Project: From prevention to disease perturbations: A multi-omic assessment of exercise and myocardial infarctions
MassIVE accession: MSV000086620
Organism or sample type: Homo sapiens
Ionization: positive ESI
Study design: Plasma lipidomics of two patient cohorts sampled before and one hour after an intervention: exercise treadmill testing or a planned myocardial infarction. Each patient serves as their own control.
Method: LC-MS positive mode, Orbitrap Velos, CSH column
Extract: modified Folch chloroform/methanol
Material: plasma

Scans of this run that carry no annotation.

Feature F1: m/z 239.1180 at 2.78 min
S 25-100%: 194.087,195.173
M 5-25%: 221.073,211.066,165.184,193.123
W 0-5%: 151.162,139.091,130.978

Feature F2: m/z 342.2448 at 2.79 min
S 25-100%: 241.124,240.121
M 5-25%: 239.118,342.244,128.953

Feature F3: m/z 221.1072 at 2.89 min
S 25-100%: 203.195,175.089,204.181
M 5-25%: 179.172,185.101,165.052,177.229,192.071,192.947,133.045,161.082,121.153,147.108
W 0-5%: 129.096,218.059

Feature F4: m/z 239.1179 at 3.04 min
S 25-100%: 221.116,133.112,157.186,210.110,177.197
M 5-25%: 203.223,179.177,222.151,181.109,204.171,193.214,195.169,183.124,105.099,167.097,137.102,197.171,207.113,211.203,209.120,194.213,212.081

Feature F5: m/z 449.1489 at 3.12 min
S 25-100%: 393.086,337.023
M 5-25%: 328.833,260.993,128.954,164.924
W 0-5%: 163.012,148.080,355.699,322.221

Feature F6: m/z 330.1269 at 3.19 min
S 25-100%: 297.148,182.044,312.207,294.136
M 5-25%: 298.153,311.333,257.258,149.075,186.194,313.168,150.027,270.283,253.145,255.119,258.273
W 0-5%: 254.075,269.213,172.187,277.308,244.983,271.315

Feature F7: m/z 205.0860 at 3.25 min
S 25-100%: 205.089,164.921,178.960
M 5-25%: 159.116,187.111,162.930,187.151,99.107

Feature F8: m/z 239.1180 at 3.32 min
S 25-100%: 221.207,163.161,222.277,179.170
M 5-25%: 137.173,193.222,183.094,165.141,196.875,211.237,177.166,212.097,153.178,195.173,207.179,180.201,169.186,181.072,231.847
W 0-5%: 194.103,121.103,154.170

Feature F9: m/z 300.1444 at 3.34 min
S 25-100%: 282.231,283.240
M 5-25%: 242.073,240.088,255.262,259.242,168.164,241.058,264.001,202.067,129.033,221.098,214.166,228.204,199.141,264.964,280.301
W 0-5%: 209.227,239.129,171.148,257.251,262.853

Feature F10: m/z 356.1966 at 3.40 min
S 25-100%: 239.088
M 5-25%: 339.152,324.139
W 0-5%: 295.217,306.224

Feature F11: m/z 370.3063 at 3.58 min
S 25-100%: 334.218,353.239
M 5-25%: 312.256,352.228,161.167,287.166,233.253,244.213,288.267,135.073,370.312,230.260,189.048,257.172,273.298,175.160,247.238,259.149,234.145,215.229,325.330,306.873

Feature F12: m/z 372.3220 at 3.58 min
S 25-100%: 358.105,343.080,334.235,128.954,186.058
M 5-25%: 164.921,115.093,357.677,201.018,187.149,269.307,243.737,354.314,117.147,235.969

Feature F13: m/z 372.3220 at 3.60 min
S 25-100%: 334.321,355.432,336.269,286.920,296.307,312.100,314.055,327.247,314.876,274.912
M 5-25%: 313.042,254.178,356.304,260.324,242.247,211.020,102.082,282.141,228.109,129.084,308.674,217.146

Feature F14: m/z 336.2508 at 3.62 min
S 25-100%: 318.207,319.268
M 5-25%: 294.291,298.874,251.102,275.916,300.041,289.144,301.137,277.040,308.298
W 0-5%: 222.153,317.322

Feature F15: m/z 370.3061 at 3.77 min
S 25-100%: 334.303,243.281
M 5-25%: 312.190,259.258,352.656,257.279,215.153,233.250,244.264,161.153,175.180,287.279,147.029,285.139,258.154,310.053,205.167,149.156,191.869,247.220,332.255,274.313

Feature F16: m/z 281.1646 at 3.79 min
S 25-100%: 263.230,264.248,207.132,245.232
M 5-25%: 206.170,246.190,221.089,150.123,235.223,205.160
W 0-5%: 151.091,133.092,181.227,253.144,197.204,222.214,148.998,209.132,239.181

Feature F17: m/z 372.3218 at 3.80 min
S 25-100%: 334.235,186.059,128.954
M 5-25%: 116.078,219.930,156.962,130.929,122.128,336.242,334.190,325.702,153.053

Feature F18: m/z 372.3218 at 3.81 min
S 25-100%: 334.174,354.321,355.109,312.664,336.103,356.112,314.342,287.057,327.297
M 5-25%: 294.225,260.169,337.181,245.245,259.036,344.240,129.097,202.116,353.022,309.210,289.979,340.256,157.103

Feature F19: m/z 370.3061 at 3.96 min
S 25-100%: 334.316,352.179,243.262,312.316,147.032
M 5-25%: 287.339,353.260,309.939,135.102,288.264,313.314,189.211,149.093,259.308,217.215,215.246,161.070,311.026,244.286,285.045,260.209,216.205

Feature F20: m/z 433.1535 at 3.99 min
S 25-100%: 377.028,320.957,335.132,279.062,415.241,416.268
M 5-25%: 397.292,215.187,223.059,245.042,322.785,271.250,414.313,388.258,159.148
W 0-5%: 373.013,226.983

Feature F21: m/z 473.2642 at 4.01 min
S 25-100%: 455.312,437.084,415.121,456.195,353.211
M 5-25%: 413.252,454.184,414.051,435.277,438.252,306.944,409.316,415.901,352.185,427.353,345.079,375.151,429.213,357.112,326.884,417.429,346.681

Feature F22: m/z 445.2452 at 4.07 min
S 25-100%: 445.245,341.017,300.142,156.949
M 5-25%: 346.912,354.982,284.871,175.850,231.054,278.076,434.948

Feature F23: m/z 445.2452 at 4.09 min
S 25-100%: 429.020,427.434
M 5-25%: 387.097,409.115,384.976,426.756,333.192,347.248,407.324,436.799,386.176,315.047,220.944,341.087
W 0-5%: 408.147,311.256,403.170,365.393,359.958,417.118,328.937,401.026

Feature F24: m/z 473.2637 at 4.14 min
S 25-100%: 455.305,415.009,437.238,329.267,456.332,431.099,438.230
M 5-25%: 417.323,413.332,429.234,306.973,357.179,445.400,353.140,388.072,384.062,416.015,361.301,341.113,436.150,434.802,266.973

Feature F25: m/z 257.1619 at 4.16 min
S 25-100%: 159.025,239.172
M 5-25%: 196.987,240.140,155.164,187.178,214.897,221.176,183.237,131.065,83.046,238.166,198.104,199.170,229.174
W 0-5%: 225.206,145.170,173.155,228.149,80.993,161.162,211.188

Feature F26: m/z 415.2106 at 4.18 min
S 25-100%: 119.062
M 5-25%: 295.169,397.334,357.007,127.029,379.057,133.037
W 0-5%: 257.227,277.178,355.131,279.139

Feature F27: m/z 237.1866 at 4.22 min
S 25-100%: 237.186
M 5-25%: 221.247,134.112,218.230

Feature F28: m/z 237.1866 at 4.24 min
S 25-100%: 86.137,87.137

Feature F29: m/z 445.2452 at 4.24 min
S 25-100%: 445.244
M 5-25%: 341.022,230.168,332.306,201.857,432.110,359.027,373.945,188.115,93.878,135.065,142.942

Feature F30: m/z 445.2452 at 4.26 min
S 25-100%: 429.001,427.120,385.020
M 5-25%: 333.092,428.086,386.961,325.272,409.459,315.190,165.201,360.907,359.929,362.987,399.297,328.927,225.977,418.102,404.165,410.178,305.382
W 0-5%: 415.197,356.794

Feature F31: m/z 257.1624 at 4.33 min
S 25-100%: 257.163
W 0-5%: 98.975,159.081,239.178,238.879,102.091,214.953,98.068,153.028,156.812,137.969,156.940

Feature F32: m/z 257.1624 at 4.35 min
S 25-100%: 239.070,240.143,197.034
M 5-25%: 213.046,215.120,229.064,149.059,80.946,159.196,211.155,199.041,175.202,201.074,210.179,220.863,198.172,187.164,152.088
W 0-5%: 213.948,145.119,141.001

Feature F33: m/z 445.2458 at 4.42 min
S 25-100%: 429.230,427.423,426.774,385.035,333.135
M 5-25%: 387.034,362.827,401.128,373.114,402.892,408.871,327.185,399.441,360.273,346.958,404.893,357.431,385.974,412.987,276.987,165.053,346.282

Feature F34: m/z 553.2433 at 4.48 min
S 25-100%: 495.190,439.127
M 5-25%: 369.182,195.042,313.118,442.053
W 0-5%: 239.056,208.919,253.035,165.102,408.036,196.914,233.739,203.199,110.938,456.810,274.188

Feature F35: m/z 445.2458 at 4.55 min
S 25-100%: 429.117,445.245,427.275,428.451
M 5-25%: 332.975,387.009,389.375,362.984,385.390,325.367,315.030,382.158,360.205,347.015,234.105,284.774,326.694,341.096,405.793,359.363,296.964,403.187

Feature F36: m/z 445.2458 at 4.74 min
S 25-100%: 429.104,427.267,333.128,409.117,387.010
M 5-25%: 385.052,428.280,360.179,389.128,362.919,401.212,221.042,341.074,382.277,329.236,357.353,315.252,361.013,436.886,263.130,384.131,347.156

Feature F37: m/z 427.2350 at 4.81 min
S 25-100%: 315.206,409.197,185.108,269.166,410.304
M 5-25%: 418.876,297.204,287.249,203.110,367.065,369.044,386.192,329.005,383.379,129.035,381.444,345.052,159.060,339.288
W 0-5%: 390.977,111.051,313.366

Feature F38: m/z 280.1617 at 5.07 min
S 25-100%: 263.220,262.217,245.226
M 5-25%: 244.192,206.073,205.041,261.259
W 0-5%: 149.077,184.156,165.189,170.161,164.136

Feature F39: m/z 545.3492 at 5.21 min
S 25-100%: 527.440,485.133,536.172,526.581,487.370,249.960
M 5-25%: 459.930,463.190,528.387,227.183,501.807,383.263,345.135,501.111,455.332,393.438,445.249,282.887,359.191,489.224,482.258,219.106

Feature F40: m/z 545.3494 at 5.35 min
S 25-100%: 527.037,485.038,486.700,509.152,487.319,249.890,460.132,320.222
M 5-25%: 219.045,345.164,425.342,489.106,210.994,528.283,536.622,513.282,455.229,373.206,459.447,173.103,361.384,164.987

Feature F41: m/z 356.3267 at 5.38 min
S 25-100%: 339.326,338.219,318.298,296.018,296.950,326.388
M 5-25%: 294.939,281.277,320.298,298.019,271.092,263.266,279.278,255.234,227.165,257.107,239.740,319.242,241.104,256.233,348.391,330.008

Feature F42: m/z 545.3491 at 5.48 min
S 25-100%: 545.342,527.443,485.174,460.250,487.180,501.059,427.421
M 5-25%: 526.433,528.439,445.209,469.353,211.044,320.250,429.276,486.202,510.620,539.107,513.365,355.258,468.438,425.224,224.090

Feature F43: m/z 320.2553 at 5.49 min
S 25-100%: 263.038,264.062
W 0-5%: 302.174

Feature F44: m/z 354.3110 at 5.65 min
S 25-100%: 318.315,337.257,336.249,296.241
M 5-25%: 103.103,267.177,297.199,335.291,175.178,283.725,295.076,309.338,211.160,311.164,313.240,294.174,253.147,285.120,268.915
W 0-5%: 310.269,210.090,319.016

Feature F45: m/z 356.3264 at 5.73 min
S 25-100%: 318.246,283.232,319.975,299.215,297.141,328.160,311.337,284.036,275.099,256.266,271.950,221.254,314.762,257.997,298.308,264.294,313.036,211.255,337.157,231.108,269.174,336.328

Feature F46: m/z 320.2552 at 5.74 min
S 25-100%: 263.033,264.013

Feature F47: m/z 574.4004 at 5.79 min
S 25-100%: 455.185,161.206,376.173,221.988,401.717,345.067,384.967,382.661,355.917

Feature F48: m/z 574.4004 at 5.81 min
S 25-100%: 556.361,488.338
M 5-25%: 557.361,487.280,516.299,514.232,455.293,320.367,513.311,515.284,459.336,489.278
W 0-5%: 435.504,538.536,539.526,499.096,387.443,177.129,277.067,372.220,458.311,532.414

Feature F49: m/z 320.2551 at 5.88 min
S 25-100%: 263.065,264.058
W 0-5%: 302.292

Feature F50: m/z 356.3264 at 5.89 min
S 25-100%: 318.304,339.264,286.138,338.375,282.296,300.118
M 5-25%: 297.285,299.095,202.005,283.120,281.327,264.248,235.196,287.324,255.253,303.358,199.245,229.020,333.832,269.164,256.311,310.261

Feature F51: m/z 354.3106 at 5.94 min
S 25-100%: 318.163,336.275,102.991,308.212,296.278,267.106,175.169,280.182,337.318,297.213,295.280,284.124
M 5-25%: 281.239,174.213,309.316,316.351,253.152,294.248,335.365,318.813,228.215,272.270

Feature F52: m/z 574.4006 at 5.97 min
S 25-100%: 487.276,488.295,556.518,455.266,481.117,555.520,514.199
M 5-25%: 436.426,472.191,473.113,515.285,533.375,557.434,538.322,539.080,432.248,252.142,517.313,516.424,513.140,450.372,435.331

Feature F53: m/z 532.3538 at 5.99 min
S 25-100%: 375.172,431.234,487.297
W 0-5%: 532.354,319.109

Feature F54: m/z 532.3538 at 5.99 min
S 25-100%: 487.227
M 5-25%: 431.156
W 0-5%: 487.857

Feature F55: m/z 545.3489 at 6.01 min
S 25-100%: 489.281,345.224,526.353,509.329,266.250,129.085,517.101,463.475,359.216,487.273,491.483,527.444,529.170,228.946,484.337,511.277,219.098,484.946
M 5-25%: 266.923,542.254,482.370,186.135

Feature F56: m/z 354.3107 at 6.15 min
S 25-100%: 115.999,336.316,308.360,296.239,253.926,175.222,279.344
M 5-25%: 337.226,335.374,318.317,295.195,172.110,258.037,298.243,293.120,239.273,319.314,345.783,219.068,230.196,280.735,196.216

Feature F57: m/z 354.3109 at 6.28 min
S 25-100%: 116.039,336.249,308.325,337.261
M 5-25%: 296.297,103.092,318.336,175.197,267.060,294.942,268.872,312.320,280.163,319.293,143.002,309.367,294.137,266.290,221.246
W 0-5%: 253.208,293.174,297.278

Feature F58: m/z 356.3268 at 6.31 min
S 25-100%: 339.228,320.303
M 5-25%: 338.296,300.197,337.227,116.107,227.278,279.211,296.149,321.217,299.265,282.333
W 0-5%: 239.258,313.163,266.222,309.297,297.069,298.312,173.080,268.161,340.274,251.070

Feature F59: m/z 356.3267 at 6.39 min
S 25-100%: 320.256
M 5-25%: 116.071,286.009,267.998
W 0-5%: 117.073,284.824,231.921,175.893,159.960,286.817,306.007

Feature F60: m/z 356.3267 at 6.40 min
S 25-100%: 320.260
M 5-25%: 339.325,338.377,309.381,116.140,268.111
W 0-5%: 298.160,227.048,283.266,116.981
